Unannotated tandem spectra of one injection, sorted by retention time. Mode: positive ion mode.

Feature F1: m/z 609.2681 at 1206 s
95.087;70 | 591.255;60 | 592.263;63 | 609.266;999

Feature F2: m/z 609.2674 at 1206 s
289.267;30 | 303.234;34 | 531.244;45 | 591.250;40 | 609.270;999

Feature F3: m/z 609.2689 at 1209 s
95.092;55 | 517.355;53 | 591.274;116 | 592.254;50 | 609.274;999

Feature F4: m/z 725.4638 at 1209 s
81.069;46 | 93.066;38 | 95.081;39 | 97.061;41 | 109.067;41 | 119.113;36 | 121.107;57 | 123.118;44 | 127.119;44 | 135.117;60 | 149.094;45 | 149.130;55 | 159.117;40 | 161.131;78 | 162.130;41 | 173.130;59 | 175.147;45 | 177.137;41 | 187.144;42 | 191.133;40 | 199.161;74 | 201.163;52 | 257.236;42 | 259.201;50 | 265.187;39 | 266.209;45 | 267.211;153 | 275.236;76 | 283.209;101 | 285.220;183 | 301.219;226 | 302.207;95 | 303.230;999 | 304.234;180 | 319.231;74 | 707.461;41

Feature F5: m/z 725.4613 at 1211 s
81.068;44 | 91.048;27 | 99.053;29 | 105.069;45 | 107.086;25 | 109.061;39 | 119.098;26 | 131.084;35 | 133.104;34 | 135.117;55 | 137.096;36 | 145.105;28 | 149.131;31 | 159.119;53 | 175.148;43 | 187.148;32 | 189.124;41 | 197.133;42 | 211.143;40 | 223.141;32 | 227.181;50 | 255.208;50 | 257.233;36 | 259.206;42 | 266.188;33 | 267.212;98 | 283.208;93 | 284.208;44 | 285.218;164 | 301.215;259 | 302.220;65 | 303.231;999 | 304.232;254 | 319.219;54 | 319.259;53 | 707.443;37

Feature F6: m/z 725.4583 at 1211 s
81.071;118 | 106.078;31 | 107.087;76 | 109.112;40 | 119.084;34 | 121.098;48 | 135.118;47 | 149.132;60 | 157.098;31 | 161.134;60 | 163.147;29 | 179.141;41 | 197.129;36 | 199.150;59 | 199.184;33 | 201.165;37 | 225.160;37 | 227.175;31 | 241.194;59 | 255.204;66 | 256.221;39 | 257.229;31 | 259.199;47 | 260.197;33 | 265.195;54 | 267.219;66 | 283.206;134 | 284.192;30 | 285.220;112 | 286.240;33 | 301.216;240 | 303.234;999 | 304.232;229 | 305.242;93 | 319.223;30 | 321.233;33

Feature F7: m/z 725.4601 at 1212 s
81.068;63 | 109.102;85 | 111.103;42 | 121.102;61 | 123.122;40 | 125.095;44 | 133.105;45 | 147.118;47 | 149.100;46 | 153.132;57 | 159.116;77 | 159.153;44 | 161.130;56 | 195.132;60 | 201.164;90 | 205.156;54 | 243.171;59 | 257.227;46 | 265.200;80 | 267.213;83 | 268.211;48 | 283.207;168 | 284.204;78 | 285.223;213 | 285.280;44 | 286.215;41 | 301.211;414 | 302.218;56 | 303.231;999 | 304.231;380 | 305.244;79 | 331.113;40

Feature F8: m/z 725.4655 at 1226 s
81.070;99 | 121.101;93 | 135.117;42 | 159.138;56 | 160.123;44 | 161.128;80 | 163.111;63 | 173.132;46 | 175.149;45 | 177.162;42 | 211.161;44 | 213.193;44 | 233.150;44 | 241.183;61 | 243.167;81 | 259.205;67 | 266.198;45 | 267.211;97 | 275.203;42 | 275.238;56 | 283.209;108 | 284.198;80 | 285.225;104 | 286.216;53 | 301.216;276 | 302.219;90 | 303.231;999 | 304.236;164 | 319.222;114 | 725.473;43

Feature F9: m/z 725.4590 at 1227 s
81.066;94 | 107.087;62 | 109.069;60 | 123.114;86 | 125.098;78 | 131.080;45 | 133.106;74 | 149.093;50 | 151.109;75 | 159.113;66 | 161.131;53 | 163.105;76 | 164.137;44 | 185.135;55 | 188.147;46 | 199.147;57 | 201.171;45 | 218.162;45 | 221.144;45 | 257.222;52 | 265.189;117 | 267.206;144 | 275.233;45 | 283.207;152 | 283.264;54 | 285.227;207 | 286.227;56 | 301.214;453 | 302.218;95 | 303.231;999 | 304.235;196 | 304.296;55 | 319.233;82 | 407.229;52 | 584.751;54

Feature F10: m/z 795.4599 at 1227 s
135.117;55 | 137.097;50 | 163.120;53 | 263.207;48 | 267.221;130 | 275.233;60 | 285.215;110 | 287.251;80 | 303.229;999 | 304.232;174 | 371.227;109 | 371.296;59 | 372.262;50 | 778.587;47

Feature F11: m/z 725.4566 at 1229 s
81.067;44 | 95.089;24 | 107.082;38 | 109.062;32 | 109.103;32 | 123.081;26 | 133.107;37 | 137.104;29 | 145.096;37 | 159.118;39 | 161.132;42 | 169.098;23 | 173.134;34 | 179.144;49 | 191.151;32 | 205.153;26 | 225.165;23 | 242.189;29 | 257.221;33 | 259.207;31 | 261.214;29 | 267.209;98 | 268.218;30 | 273.222;31 | 275.239;35 | 279.193;23 | 283.206;38 | 285.226;140 | 286.218;31 | 301.213;274 | 302.225;33 | 303.230;999 | 304.235;266 | 305.238;46 | 319.226;39 | 405.232;40

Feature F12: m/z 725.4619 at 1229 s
81.069;30 | 95.084;38 | 107.085;45 | 121.098;45 | 123.079;32 | 123.116;68 | 133.098;40 | 135.119;40 | 137.097;42 | 147.116;26 | 151.110;42 | 159.113;33 | 161.132;66 | 179.140;56 | 191.142;28 | 193.158;29 | 197.137;22 | 201.166;31 | 231.141;30 | 241.189;36 | 257.221;30 | 259.204;30 | 260.232;25 | 265.199;36 | 267.211;108 | 273.221;29 | 283.204;40 | 285.219;198 | 286.235;46 | 301.219;248 | 302.233;45 | 303.232;999 | 304.237;190 | 305.238;60 | 319.230;44 | 407.246;23

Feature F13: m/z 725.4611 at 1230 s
81.068;69 | 111.084;26 | 121.104;51 | 125.099;43 | 131.088;32 | 135.121;39 | 137.101;33 | 151.109;43 | 159.112;48 | 160.120;27 | 161.129;51 | 173.127;27 | 175.148;40 | 177.146;30 | 179.137;56 | 185.127;36 | 187.150;35 | 189.156;30 | 207.141;31 | 227.186;48 | 243.179;32 | 257.222;54 | 259.200;28 | 260.199;26 | 267.212;77 | 268.212;28 | 275.239;58 | 283.208;29 | 285.220;220 | 286.223;51 | 301.216;261 | 302.222;39 | 303.229;999 | 304.236;166 | 319.227;48 | 405.241;29

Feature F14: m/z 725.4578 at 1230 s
81.069;48 | 83.088;41 | 95.082;38 | 107.086;33 | 109.100;40 | 121.095;54 | 123.116;34 | 133.099;26 | 135.121;50 | 137.094;42 | 159.112;30 | 161.131;25 | 163.113;25 | 177.157;19 | 179.144;40 | 185.132;26 | 191.102;27 | 197.122;24 | 203.147;21 | 227.176;37 | 231.146;21 | 257.220;52 | 265.190;21 | 267.211;97 | 274.220;25 | 275.240;51 | 283.205;34 | 285.220;180 | 286.227;38 | 301.217;223 | 302.217;68 | 303.231;999 | 304.234;187 | 305.238;38 | 405.263;22 | 423.242;20

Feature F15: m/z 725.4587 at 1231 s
81.069;72 | 107.085;35 | 109.064;37 | 109.103;30 | 119.087;24 | 121.100;26 | 123.116;26 | 135.124;34 | 137.094;36 | 147.109;22 | 149.095;22 | 149.130;27 | 159.117;28 | 161.132;39 | 173.131;25 | 175.148;26 | 177.150;24 | 179.140;46 | 185.133;24 | 203.142;38 | 211.157;23 | 227.181;44 | 241.189;29 | 257.222;25 | 259.204;35 | 267.210;108 | 268.210;28 | 275.238;30 | 285.219;174 | 286.232;27 | 301.217;256 | 302.223;61 | 303.231;999 | 304.231;231 | 305.239;33 | 319.230;33

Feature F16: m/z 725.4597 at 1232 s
81.072;53 | 109.068;30 | 109.100;25 | 123.113;32 | 135.116;32 | 137.092;38 | 137.141;27 | 139.114;31 | 147.119;32 | 149.098;27 | 149.131;27 | 157.105;32 | 159.118;33 | 161.136;49 | 161.167;24 | 179.141;27 | 227.178;25 | 233.141;26 | 257.223;25 | 259.199;36 | 267.214;75 | 268.206;54 | 269.213;28 | 275.230;29 | 283.204;56 | 285.224;112 | 285.293;29 | 286.217;35 | 301.218;193 | 302.223;65 | 303.230;999 | 304.233;238 | 305.247;31 | 319.228;28 | 405.211;25 | 459.437;27

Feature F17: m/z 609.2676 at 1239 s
531.236;27 | 547.698;11 | 550.235;14 | 559.238;16 | 577.227;15 | 591.259;133 | 592.263;51 | 593.262;12 | 593.335;15 | 609.269;999

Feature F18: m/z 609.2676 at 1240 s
531.231;22 | 532.232;9 | 549.245;11 | 550.248;8 | 559.223;17 | 577.224;9 | 578.250;8 | 591.256;103 | 592.259;51 | 593.263;17 | 609.272;999

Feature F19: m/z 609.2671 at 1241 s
107.104;7 | 133.097;6 | 203.180;7 | 333.126;7 | 473.291;7 | 521.336;7 | 531.231;23 | 536.230;6 | 548.214;11 | 549.254;9 | 550.262;14 | 559.231;28 | 560.461;7 | 578.267;7 | 591.255;118 | 592.271;49 | 593.258;7 | 593.341;7 | 609.270;999

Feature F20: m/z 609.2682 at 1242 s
417.278;6 | 477.266;7 | 531.248;21 | 532.242;6 | 549.244;7 | 551.219;6 | 557.717;6 | 559.226;14 | 577.233;7 | 591.256;135 | 592.266;44 | 593.261;8 | 609.267;999

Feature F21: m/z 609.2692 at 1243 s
135.111;8 | 203.195;9 | 267.225;7 | 321.207;10 | 427.494;8 | 487.401;8 | 503.218;7 | 531.237;26 | 532.241;8 | 559.224;12 | 577.251;9 | 591.255;132 | 591.473;10 | 592.260;33 | 593.251;10 | 609.269;999

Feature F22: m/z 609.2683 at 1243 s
67.053;10 | 117.069;8 | 203.177;9 | 235.152;8 | 303.218;13 | 485.236;9 | 521.285;8 | 531.239;18 | 550.236;10 | 559.222;26 | 560.250;9 | 591.260;119 | 592.257;49 | 593.273;13 | 609.267;999

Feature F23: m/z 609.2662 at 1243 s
121.103;10 | 203.174;10 | 203.202;12 | 285.217;17 | 515.242;9 | 531.237;27 | 532.241;9 | 550.209;15 | 559.243;20 | 591.261;101 | 592.273;49 | 609.269;999

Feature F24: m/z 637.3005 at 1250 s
219.134;73 | 255.216;54 | 342.057;52 | 393.083;67 | 525.176;89 | 526.154;73 | 581.242;999 | 582.248;229 | 637.306;998

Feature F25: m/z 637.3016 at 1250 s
109.072;40 | 393.087;93 | 393.142;57 | 525.162;103 | 525.225;58 | 526.164;45 | 581.247;764 | 582.242;259 | 582.313;75 | 583.242;56 | 637.302;999

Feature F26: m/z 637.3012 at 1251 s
337.020;44 | 393.092;37 | 525.186;130 | 581.240;802 | 582.245;234 | 637.304;999

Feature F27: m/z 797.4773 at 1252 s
95.081;55 | 109.103;52 | 137.092;48 | 161.134;53 | 163.148;68 | 184.067;45 | 201.173;55 | 215.156;45 | 259.243;53 | 267.208;84 | 267.236;91 | 269.220;261 | 285.222;163 | 286.224;49 | 287.236;456 | 288.239;84 | 303.232;999 | 304.230;233 | 305.244;75 | 391.127;59 | 391.249;443 | 392.254;144 | 407.248;78

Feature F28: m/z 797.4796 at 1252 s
81.068;55 | 89.032;40 | 107.092;54 | 109.073;39 | 123.087;46 | 123.119;54 | 135.116;41 | 137.097;69 | 149.129;51 | 161.131;49 | 173.133;52 | 194.111;37 | 203.181;41 | 213.161;56 | 227.175;39 | 241.204;42 | 257.217;56 | 259.206;40 | 267.208;88 | 267.252;67 | 269.226;136 | 270.232;48 | 275.238;36 | 285.221;166 | 285.256;78 | 285.341;47 | 287.235;436 | 288.239;148 | 301.252;48 | 303.234;999 | 304.241;231 | 373.252;89 | 391.246;533 | 391.391;38 | 392.255;120 | 407.236;62

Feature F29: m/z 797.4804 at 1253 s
81.066;26 | 93.067;32 | 107.083;32 | 109.067;35 | 109.098;41 | 121.100;29 | 123.079;31 | 123.113;35 | 133.102;34 | 147.114;33 | 149.132;43 | 161.132;34 | 163.146;31 | 173.137;28 | 175.157;28 | 179.132;37 | 213.158;34 | 217.162;25 | 257.237;29 | 259.220;32 | 267.209;100 | 268.203;27 | 269.222;148 | 270.222;51 | 275.229;32 | 276.236;28 | 285.222;150 | 287.237;354 | 288.247;85 | 301.218;39 | 303.231;999 | 304.235;237 | 305.244;28 | 373.248;30 | 391.248;444 | 392.252;139

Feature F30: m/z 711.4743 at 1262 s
95.089;53 | 97.100;49 | 123.122;64 | 135.114;58 | 137.090;70 | 173.126;61 | 176.163;51 | 191.142;45 | 191.208;48 | 227.180;86 | 241.201;64 | 259.210;61 | 267.215;142 | 269.234;111 | 275.236;48 | 285.223;242 | 287.236;303 | 287.321;46 | 303.231;932 | 304.230;173 | 305.247;999 | 305.338;61 | 306.252;218 | 307.253;69 | 321.262;49 | 407.270;86 | 409.249;47 | 693.462;98 | 693.535;56 | 694.449;51 | 694.513;58

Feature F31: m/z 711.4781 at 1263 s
95.091;78 | 105.079;61 | 109.104;60 | 123.112;50 | 135.117;62 | 137.095;52 | 137.135;63 | 145.103;60 | 149.132;61 | 160.116;45 | 161.131;69 | 163.149;107 | 179.144;49 | 191.142;69 | 203.141;54 | 213.163;67 | 231.172;67 | 242.219;49 | 257.221;57 | 259.201;46 | 267.207;96 | 268.209;50 | 269.223;156 | 285.225;255 | 286.216;63 | 287.236;459 | 288.237;100 | 303.230;999 | 304.236;238 | 305.247;950 | 306.246;303 | 389.219;52 | 407.250;77 | 408.226;74 | 693.465;134 | 694.468;69

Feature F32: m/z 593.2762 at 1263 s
223.148;53 | 357.196;59 | 591.267;162 | 593.276;999

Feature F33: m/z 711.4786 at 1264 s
83.084;49 | 93.071;38 | 105.068;35 | 109.064;44 | 109.100;64 | 121.102;44 | 123.078;36 | 123.113;38 | 131.089;39 | 135.117;55 | 149.133;72 | 161.135;46 | 163.144;58 | 173.129;36 | 175.153;51 | 179.137;35 | 187.152;37 | 213.162;41 | 227.181;63 | 257.227;46 | 259.207;61 | 267.210;108 | 269.225;159 | 275.241;38 | 285.222;205 | 286.226;58 | 287.233;244 | 288.240;56 | 303.229;999 | 304.231;186 | 305.248;849 | 306.249;210 | 391.243;48 | 407.244;106 | 407.344;35 | 693.459;86

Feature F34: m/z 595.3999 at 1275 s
121.099;29 | 137.090;30 | 145.098;38 | 173.099;29 | 177.209;28 | 201.160;29 | 233.163;37 | 267.211;34 | 285.237;62 | 297.216;29 | 303.228;170 | 304.233;54 | 363.242;65 | 364.273;30 | 488.262;28 | 517.384;64 | 533.251;53 | 534.260;39 | 593.279;999

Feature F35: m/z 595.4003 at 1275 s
151.117;34 | 189.168;36 | 213.217;35 | 255.915;34 | 269.213;35 | 285.218;71 | 302.246;42 | 303.230;259 | 304.232;60 | 363.260;79 | 487.358;35 | 518.427;51 | 535.376;44 | 536.368;58 | 585.587;34 | 593.270;999

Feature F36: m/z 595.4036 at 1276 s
109.108;54 | 135.121;94 | 139.119;50 | 145.105;56 | 157.100;63 | 159.115;102 | 161.133;71 | 233.152;68 | 267.204;84 | 285.218;79 | 303.234;254 | 304.230;124 | 363.253;179 | 364.254;72 | 499.372;69 | 517.350;171 | 534.267;52 | 535.383;71 | 536.350;61 | 593.278;999

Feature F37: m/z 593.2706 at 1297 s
524.058;41 | 533.248;42 | 533.345;50 | 593.272;999

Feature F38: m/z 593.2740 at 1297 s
533.261;51 | 534.316;30 | 593.275;999

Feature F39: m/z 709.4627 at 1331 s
81.069;68 | 109.064;64 | 135.113;105 | 145.100;65 | 161.163;47 | 181.117;47 | 257.209;77 | 267.202;73 | 268.208;62 | 285.219;167 | 303.230;999 | 304.236;220 | 478.043;46 | 575.401;52

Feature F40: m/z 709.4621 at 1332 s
81.071;36 | 91.080;29 | 95.084;60 | 109.140;27 | 117.075;40 | 121.100;39 | 135.114;50 | 159.115;41 | 161.119;43 | 163.111;31 | 173.125;42 | 175.148;71 | 177.129;27 | 179.147;44 | 208.169;28 | 227.181;43 | 241.197;44 | 243.217;47 | 257.223;43 | 267.216;132 | 275.248;30 | 285.225;213 | 286.223;47 | 303.230;999 | 304.234;213

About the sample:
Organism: Eremophila platycalyx
Acquired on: micrOTOF-Q II
Preparation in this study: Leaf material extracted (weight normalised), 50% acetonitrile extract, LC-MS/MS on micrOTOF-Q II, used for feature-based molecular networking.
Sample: setting: eremean; phylogenetic clade: h11; material: leaf extract
Data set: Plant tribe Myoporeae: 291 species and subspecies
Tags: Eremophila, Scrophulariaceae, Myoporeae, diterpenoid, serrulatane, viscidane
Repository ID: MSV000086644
